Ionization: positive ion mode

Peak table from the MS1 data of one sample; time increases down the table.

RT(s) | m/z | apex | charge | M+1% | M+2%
81 | 115.042 | 1.4e1 | - | - | -
81 | 113.025 | 2.9e1 | - | - | -
81 | 141.021 | 1.9e1 | - | - | -
81 | 222.063 | 1.4e1 | - | - | -
81 | 143.963 | 1.1e1 | - | - | -
82 | 396.032 | 1.6e1 | - | - | -
82 | 141.960 | 3.2e1 | - | - | -
82 | 113.964 | 2.3e1 | - | - | -
82 | 130.968 | 2.2e1 | - | - | -
83 | 158.966 | 2.3e1 | - | - | -
84 | 229.153 | 1.2e1 | - | - | -
84 | 147.078 | 1.1e1 | - | - | -
85 | 322.081 | 2.0e1 | - | - | -
85 | 283.956 | 1.3e1 | - | - | -
85 | 417.947 | 1.1e1 | - | - | -
85 | 413.951 | 1.1e1 | - | - | -
86 | 104.052 | 2.9e1 | - | - | -
86 | 123.058 | 1.4e1 | - | - | -
86 | 231.014 | 2.7e1 | - | - | -
87 | 365.106 | 2.4e1 | - | - | -
87 | 431.961 | 2.4e1 | - | - | -
87 | 269.970 | 2.0e1 | - | - | -
87 | 419.974 | 1.3e1 | - | - | -
87 | 465.974 | 2.3e1 | - | - | -
88 | 320.150 | 1.5e1 | - | - | -
88 | 125.024 | 4.4e1 | - | - | -
89 | 348.068 | 2.5e1 | - | - | -
89 | 187.021 | 1.8e1 | - | - | -
89 | 123.011 | 1.7e1 | - | - | -
89 | 115.037 | 1.1e1 | - | - | -
89 | 462.981 | 5.2e1 | - | - | -
89 | 148.060 | 2.4e1 | - | - | -
89 | 263.962 | 2.1e1 | - | - | -
89 | 130.967 | 1.5e1 | - | - | -
90 | 141.020 | 3.6e1 | - | - | -
90 | 405.982 | 5.4e1 | - | - | -
90 | 141.017 | 5.0e1 | - | - | -
90 | 113.023 | 4.9e1 | - | - | -
90 | 228.048 | 3.5e1 | - | - | -
90 | 451.986 | 2.4e1 | - | - | -
90 | 419.036 | 1.1e1 | - | - | -
91 | 143.034 | 5.0e1 | - | - | -
91 | 222.061 | 4.4e1 | - | - | -
91 | 130.023 | 1.2e1 | - | - | -
91 | 682.912 | 2.2e1 | - | - | -
92 | 175.025 | 2.3e1 | - | - | -
92 | 436.981 | 1.1e1 | - | - | -
92 | 335.944 | 2.5e1 | - | - | -
93 | 409.023 | 3.0e1 | - | - | -
93 | 201.960 | 2.7e1 | - | - | -
93 | 147.032 | 2.7e1 | - | - | -
93 | 391.987 | 2.1e1 | - | - | -
93 | 111.009 | 6.0e1 | - | - | -
93 | 157.013 | 4.4e1 | - | - | -
93 | 230.990 | 3.4e1 | - | - | -
93 | 409.014 | 2.9e1 | - | - | -
94 | 201.960 | 2.7e1 | - | - | -
94 | 248.035 | 2.2e1 | - | - | -
95 | 263.957 | 2.3e1 | - | - | -
96 | 322.084 | 2.1e1 | - | - | -
96 | 143.958 | 1.3e1 | - | - | -
97 | 188.093 | 1.6e1 | - | - | -
98 | 186.962 | 1.2e1 | - | - | -
98 | 128.952 | 2.4e1 | - | - | -
98 | 143.962 | 1.7e1 | - | - | -
99 | 381.080 | 1.3e1 | - | - | -
99 | 148.062 | 1.1e1 | - | - | -
99 | 544.144 | 2.6e1 | - | - | -
99 | 130.968 | 2.1e1 | - | - | -
100 | 117.936 | 1.1e1 | - | - | -
100 | 153.041 | 1.1e1 | - | - | -
101 | 415.100 | 1.5e1 | - | - | -
101 | 348.074 | 2.5e1 | - | - | -
101 | 673.177 | 2.5e1 | - | - | -
102 | 141.960 | 5.1e1 | - | - | -
102 | 228.967 | 3.9e1 | 1 | 26 | -
102 | 338.089 | 2.2e1 | - | - | -
102 | 211.967 | 1.6e1 | - | - | -
102 | 346.117 | 1.4e1 | - | - | -
104 | 111.008 | 1.1e1 | - | - | -
105 | 128.953 | 2.5e1 | - | - | -
105 | 127.039 | 1.6e1 | - | - | -
106 | 170.086 | 3.5e1 | - | - | -
106 | 246.144 | 1.4e1 | - | - | -
107 | 139.004 | 1.2e1 | - | - | -
107 | 101.024 | 1.2e1 | - | - | -
107 | 115.035 | 1.1e1 | - | - | -
107 | 160.108 | 1.1e1 | - | - | -
108 | 121.064 | 4.5e1 | - | - | -
108 | 696.076 | 4.7e1 | 1 | 59 | -
109 | 172.059 | 1.6e1 | - | - | -
109 | 323.581 | 1.5e1 | - | - | -
109 | 187.109 | 1.1e1 | - | - | -
109 | 361.002 | 1.1e1 | - | - | -
109 | 538.126 | 3.1e1 | - | - | -
109 | 190.072 | 1.9e1 | - | - | -
109 | 148.061 | 1.3e1 | - | - | -
110 | 229.156 | 5.3e1 | - | - | -
111 | 117.936 | 1.2e1 | - | - | -
112 | 205.037 | 2.3e1 | - | - | -
113 | 666.077 | 3.2e1 | - | - | -
113 | 275.563 | 1.6e1 | - | - | -
113 | 407.998 | 5.8e1 | - | - | -
113 | 814.265 | 1.2e1 | - | - | -
113 | 348.062 | 1.2e1 | - | - | -
114 | 289.972 | 6.2e1 | - | - | -
114 | 307.579 | 5.6e1 | - | - | -
114 | 308.085 | 5.3e1 | - | - | -
114 | 269.160 | 4.9e1 | - | - | -
114 | 355.076 | 3.9e1 | 1 | 26 | -
114 | 259.046 | 3.2e1 | - | - | -
114 | 219.132 | 2.5e1 | - | - | -
114 | 213.985 | 2.4e1 | - | - | -
114 | 189.956 | 3.4e1 | - | - | -
114 | 219.050 | 1.2e1 | - | - | -
115 | 247.132 | 2.3e1 | - | - | -
115 | 221.093 | 2.1e1 | - | - | -
115 | 290.134 | 1.9e1 | - | - | -
116 | 130.967 | 2.9e1 | - | - | -
116 | 170.044 | 2.6e1 | - | - | -
116 | 233.148 | 2.1e1 | - | - | -
116 | 189.129 | 1.5e1 | - | - | -
117 | 169.013 | 4.1e1 | - | - | -
118 | 462.255 | 2.4e1 | - | - | -
119 | 260.163 | 4.2e1 | - | - | -
120 | 270.107 | 4.5e1 | - | - | -
121 | 241.153 | 2.4e1 | - | - | -
121 | 322.084 | 1.1e1 | - | - | -
122 | 130.966 | 3.2e1 | - | - | -
123 | 116.071 | 2.3e1 | - | - | -
123 | 385.254 | 1.3e1 | - | - | -
125 | 186.075 | 2.2e1 | - | - | -
126 | 114.971 | 1.2e1 | - | - | -
126 | 261.149 | 3.0e1 | - | - | -
127 | 130.970 | 3.0e1 | - | - | -
128 | 128.952 | 4.4e1 | - | - | -
130 | 113.965 | 4.4e1 | - | - | -
131 | 353.094 | 1.2e1 | - | - | -
131 | 141.958 | 4.3e1 | - | - | -
131 | 241.151 | 1.3e1 | - | - | -
132 | 208.064 | 1.1e1 | - | - | -
133 | 481.107 | 1.3e1 | - | - | -
133 | 186.959 | 1.2e1 | - | - | -
134 | 113.966 | 4.3e1 | - | - | -
135 | 141.961 | 4.2e1 | - | - | -
135 | 399.129 | 1.2e1 | - | - | -
135 | 289.091 | 1.2e1 | - | - | -
135 | 179.075 | 1.1e1 | - | - | -
137 | 203.141 | 6.0e1 | - | - | -
138 | 111.023 | 2.1e1 | - | - | -
138 | 186.955 | 2.0e1 | - | - | -
139 | 356.024 | 2.0e1 | - | - | -
140 | 128.952 | 4.2e1 | - | - | -
141 | 243.050 | 1.2e1 | - | - | -
141 | 114.971 | 1.2e1 | - | - | -
142 | 139.027 | 1.2e1 | - | - | -
142 | 145.931 | 1.1e1 | - | - | -
143 | 374.105 | 1.7e1 | - | - | -
144 | 217.156 | 3.4e1 | - | - | -
144 | 271.073 | 1.7e1 | - | - | -
145 | 179.050 | 2.5e1 | - | - | -
145 | 162.021 | 1.3e1 | - | - | -
146 | 128.950 | 3.8e1 | - | - | -
146 | 143.066 | 1.7e1 | - | - | -
147 | 169.053 | 3.9e1 | - | - | -
148 | 141.958 | 3.8e1 | - | - | -
148 | 112.957 | 1.3e1 | - | - | -
151 | 116.070 | 2.2e1 | - | - | -
153 | 145.934 | 1.2e1 | - | - | -
153 | 131.049 | 4.6e1 | - | - | -
154 | 103.053 | 3.7e1 | - | - | -
154 | 107.047 | 1.7e1 | - | - | -
154 | 149.062 | 2.3e1 | - | - | -
155 | 452.165 | 2.8e1 | - | - | -
155 | 115.963 | 1.5e1 | - | - | -
156 | 137.061 | 4.7e1 | - | - | -
156 | 379.159 | 4.3e1 | - | - | -
156 | 113.965 | 5.4e1 | - | - | -
156 | 338.100 | 4.1e1 | - | - | -
157 | 311.126 | 2.4e1 | - | - | -
157 | 145.930 | 1.1e1 | - | - | -
158 | 368.097 | 5.1e1 | - | - | -
159 | 186.958 | 2.4e1 | - | - | -
159 | 120.079 | 1.6e1 | - | - | -
159 | 370.000 | 5.1e1 | - | - | -
159 | 371.007 | 3.0e1 | - | - | -
159 | 155.033 | 2.6e1 | - | - | -
160 | 382.168 | 2.2e1 | - | - | -
160 | 111.023 | 2.2e1 | - | - | -
160 | 123.046 | 1.7e1 | - | - | -
160 | 111.018 | 1.7e1 | - | - | -
160 | 171.070 | 1.5e1 | - | - | -
161 | 355.101 | 2.4e1 | - | - | -
161 | 165.059 | 2.5e1 | - | - | -
163 | 130.968 | 5.1e1 | - | - | -
163 | 202.110 | 3.9e1 | - | - | -
163 | 308.091 | 6.0e1 | - | - | -
164 | 494.232 | 1.6e1 | - | - | -
164 | 186.960 | 2.1e1 | - | - | -
165 | 145.930 | 1.5e1 | - | - | -
170 | 141.962 | 4.1e1 | - | - | -
170 | 114.975 | 1.3e1 | - | - | -
172 | 159.030 | 2.2e1 | - | - | -
173 | 186.962 | 2.7e1 | - | - | -
175 | 141.958 | 3.3e1 | - | - | -
175 | 363.160 | 3.1e1 | - | - | -
176 | 111.019 | 2.1e1 | - | - | -
176 | 335.112 | 2.8e1 | - | - | -
176 | 135.100 | 1.8e1 | - | - | -
177 | 342.217 | 5.9e1 | - | - | -
177 | 314.190 | 1.6e1 | - | - | -
177 | 229.154 | 1.6e1 | - | - | -
177 | 168.067 | 1.4e1 | - | - | -
179 | 112.955 | 1.1e1 | - | - | -
179 | 130.967 | 4.4e1 | - | - | -
181 | 158.003 | 1.2e1 | - | - | -
182 | 261.131 | 2.6e1 | - | - | -
183 | 141.960 | 4.3e1 | - | - | -
185 | 253.118 | 3.3e1 | - | - | -
186 | 231.172 | 4.2e1 | - | - | -
188 | 186.957 | 2.1e1 | - | - | -
188 | 157.085 | 3.2e1 | - | - | -
189 | 111.981 | 1.1e1 | - | - | -
190 | 186.961 | 2.6e1 | - | - | -
192 | 128.952 | 3.9e1 | - | - | -
192 | 146.063 | 2.9e1 | - | - | -
192 | 130.065 | 1.4e1 | - | - | -
194 | 412.093 | 2.0e1 | - | - | -
194 | 406.138 | 4.0e1 | - | - | -
194 | 483.040 | 3.1e1 | - | - | -
195 | 599.154 | 2.3e1 | - | - | -
195 | 158.083 | 1.6e1 | - | - | -
197 | 186.956 | 2.5e1 | - | - | -
197 | 111.983 | 1.6e1 | - | - | -
199 | 171.067 | 2.7e1 | - | - | -
199 | 457.082 | 1.2e1 | - | - | -
200 | 305.156 | 2.5e1 | - | - | -
200 | 111.019 | 2.3e1 | - | - | -
201 | 757.218 | 4.8e1 | - | - | -
201 | 265.153 | 2.9e1 | - | - | -
201 | 727.192 | 1.3e1 | - | - | -
202 | 186.957 | 2.5e1 | - | - | -
202 | 600.180 | 1.1e1 | - | - | -
203 | 581.141 | 1.7e1 | - | - | -
204 | 130.969 | 4.3e1 | - | - | -
204 | 599.167 | 3.6e1 | - | - | -
204 | 552.254 | 1.8e1 | - | - | -
205 | 128.950 | 3.7e1 | - | - | -
205 | 341.146 | 1.3e1 | - | - | -
207 | 395.133 | 2.1e1 | - | - | -
208 | 147.047 | 2.5e1 | - | - | -
209 | 128.954 | 3.7e1 | - | - | -
209 | 259.108 | 2.1e1 | - | - | -
209 | 197.077 | 1.4e1 | - | - | -
210 | 583.167 | 2.9e1 | - | - | -
210 | 259.104 | 2.1e1 | - | - | -
212 | 433.222 | 1.2e1 | - | - | -
212 | 141.962 | 3.2e1 | - | - | -
213 | 457.116 | 2.2e1 | - | - | -
214 | 112.958 | 1.5e1 | - | - | -
214 | 744.200 | 1.4e1 | - | - | -
214 | 594.796 | 1.6e1 | - | - | -
215 | 377.186 | 1.8e1 | - | - | -
216 | 141.957 | 2.7e1 | - | - | -
216 | 634.064 | 4.5e1 | - | - | -
216 | 600.110 | 1.4e1 | - | - | -
217 | 1214.195 | 6.0e1 | - | - | -
217 | 607.601 | 5.8e1 | 2 | 113 | -
217 | 1215.220 | 5.5e1 | - | - | -
217 | 564.145 | 4.4e1 | - | - | -
217 | 318.032 | 2.1e1 | - | - | -
217 | 338.543 | 1.9e1 | - | - | -
218 | 130.159 | 1.4e1 | - | - | -
218 | 145.933 | 1.2e1 | - | - | -
219 | 177.056 | 6.2e1 | - | - | -
219 | 391.099 | 2.0e1 | - | - | -
220 | 449.101 | 5.0e1 | - | - | -
220 | 186.960 | 2.8e1 | - | - | -
220 | 565.151 | 1.4e1 | - | - | -
220 | 112.961 | 1.2e1 | - | - | -
220 | 115.963 | 1.1e1 | - | - | -
220 | 489.093 | 1.5e1 | - | - | -
220 | 111.983 | 1.1e1 | - | - | -
221 | 467.123 | 4.8e1 | - | - | -
221 | 411.200 | 4.4e1 | - | - | -
222 | 130.967 | 5.2e1 | - | - | -
223 | 243.048 | 5.2e1 | - | - | -
224 | 186.956 | 3.0e1 | - | - | -
225 | 113.965 | 5.3e1 | - | - | -
225 | 667.850 | 1.2e1 | - | - | -
225 | 112.958 | 1.1e1 | - | - | -
227 | 436.181 | 1.8e1 | - | - | -
227 | 265.156 | 5.5e1 | - | - | -
227 | 141.961 | 2.8e1 | - | - | -
228 | 605.130 | 1.9e1 | - | - | -
228 | 579.131 | 6.3e1 | - | - | -
228 | 608.104 | 4.1e1 | - | - | -
228 | 607.606 | 3.1e1 | - | - | -
228 | 1216.216 | 2.7e1 | - | - | -
228 | 629.145 | 1.6e1 | - | - | -
228 | 339.051 | 1.3e1 | - | - | -
229 | 680.069 | 5.4e1 | - | - | -
229 | 1184.288 | 4.4e1 | - | - | -
229 | 732.032 | 1.3e1 | - | - | -
229 | 683.071 | 1.1e1 | - | - | -
229 | 186.957 | 1.9e1 | - | - | -
230 | 393.213 | 2.8e1 | - | - | -
230 | 388.252 | 2.2e1 | - | - | -
230 | 111.987 | 1.4e1 | - | - | -
231 | 607.598 | 3.8e1 | - | - | -
231 | 343.140 | 2.4e1 | - | - | -
231 | 1742.429 | 2.9e1 | - | - | -
231 | 634.553 | 2.1e1 | - | - | -
231 | 115.967 | 1.1e1 | - | - | -
232 | 1214.199 | 6.3e1 | - | - | -
232 | 635.073 | 5.6e1 | - | - | -
232 | 597.148 | 4.2e1 | - | - | -
232 | 338.547 | 2.8e1 | - | - | -
232 | 585.311 | 1.8e1 | - | - | -
232 | 1193.285 | 1.1e1 | - | - | -
232 | 1199.220 | 4.4e1 | - | - | -
232 | 600.105 | 4.1e1 | - | - | -
233 | 601.098 | 2.2e1 | - | - | -
233 | 619.086 | 4.3e1 | - | - | -
233 | 618.065 | 3.4e1 | - | - | -
233 | 186.963 | 2.1e1 | - | - | -
233 | 592.612 | 1.7e1 | - | - | -
233 | 589.135 | 1.6e1 | - | - | -
234 | 463.178 | 5.7e1 | - | - | -
234 | 407.172 | 1.1e1 | - | - | -
235 | 667.085 | 4.4e1 | - | - | -
235 | 1228.214 | 1.6e1 | - | - | -
235 | 662.072 | 1.6e1 | - | - | -
237 | 787.210 | 2.8e1 | - | - | -
237 | 186.958 | 2.7e1 | - | - | -
238 | 640.267 | 4.4e1 | - | - | -
238 | 179.073 | 1.5e1 | - | - | -
238 | 758.219 | 3.8e1 | - | - | -
239 | 422.157 | 4.3e1 | - | - | -
239 | 112.019 | 1.2e1 | - | - | -
239 | 175.150 | 4.0e1 | - | - | -
239 | 145.933 | 1.1e1 | - | - | -
240 | 597.166 | 3.7e1 | - | - | -
240 | 582.154 | 2.5e1 | - | - | -
241 | 337.059 | 3.2e1 | - | - | -
242 | 411.200 | 3.7e1 | - | - | -
242 | 128.953 | 4.3e1 | - | - | -
242 | 443.130 | 1.7e1 | - | - | -
243 | 272.111 | 2.9e1 | - | - | -
243 | 141.959 | 2.4e1 | - | - | -
243 | 186.954 | 2.4e1 | - | - | -
244 | 452.231 | 2.3e1 | - | - | -
245 | 956.135 | 6.3e1 | - | - | -
245 | 433.112 | 2.9e1 | - | - | -
245 | 141.962 | 2.7e1 | - | - | -
245 | 732.063 | 3.0e1 | - | - | -
245 | 700.111 | 1.4e1 | - | - | -
246 | 677.134 | 2.9e1 | - | - | -
246 | 361.052 | 4.7e1 | - | - | -
246 | 612.159 | 4.1e1 | 1 | 37 | -
247 | 431.094 | 5.5e1 | - | - | -
248 | 169.973 | 1.2e1 | - | - | -
249 | 603.105 | 3.4e1 | - | - | -
250 | 592.104 | 5.7e1 | 2 | 68 | -
250 | 610.263 | 3.2e1 | - | - | -
250 | 591.608 | 3.2e1 | - | - | -
250 | 310.037 | 2.4e1 | - | - | -
250 | 1185.218 | 3.7e1 | - | - | -
250 | 445.109 | 3.6e1 | - | - | -
250 | 330.547 | 3.2e1 | - | - | -
250 | 666.070 | 1.2e1 | - | - | -
251 | 664.069 | 4.6e1 | - | - | -
251 | 665.082 | 4.3e1 | - | - | -
252 | 181.051 | 5.2e1 | - | - | -
254 | 186.962 | 2.5e1 | - | - | -
254 | 111.986 | 1.4e1 | - | - | -
254 | 493.133 | 5.9e1 | - | - | -
254 | 757.218 | 3.9e1 | - | - | -
255 | 593.149 | 1.7e1 | - | - | -
255 | 112.016 | 1.4e1 | - | - | -
257 | 1245.236 | 3.3e1 | - | - | -
257 | 1837.414 | 3.9e1 | - | - | -
258 | 552.319 | 5.9e1 | - | - | -
258 | 594.152 | 3.8e1 | - | - | -
258 | 529.046 | 3.7e1 | - | - | -
258 | 536.227 | 2.4e1 | - | - | -
258 | 518.222 | 1.3e1 | - | - | -
259 | 577.161 | 4.2e1 | - | - | -
260 | 130.967 | 4.7e1 | - | - | -
260 | 111.019 | 2.9e1 | - | - | -
261 | 111.983 | 1.5e1 | - | - | -
261 | 578.167 | 1.1e1 | - | - | -
261 | 186.962 | 2.9e1 | - | - | -
261 | 339.072 | 1.8e1 | - | - | -
262 | 741.205 | 5.4e1 | 1 | 40 | -
262 | 593.162 | 1.9e1 | - | - | -
262 | 154.985 | 1.2e1 | - | - | -
263 | 578.146 | 2.4e1 | - | - | -
263 | 115.967 | 1.1e1 | - | - | -
263 | 197.081 | 5.1e1 | - | - | -
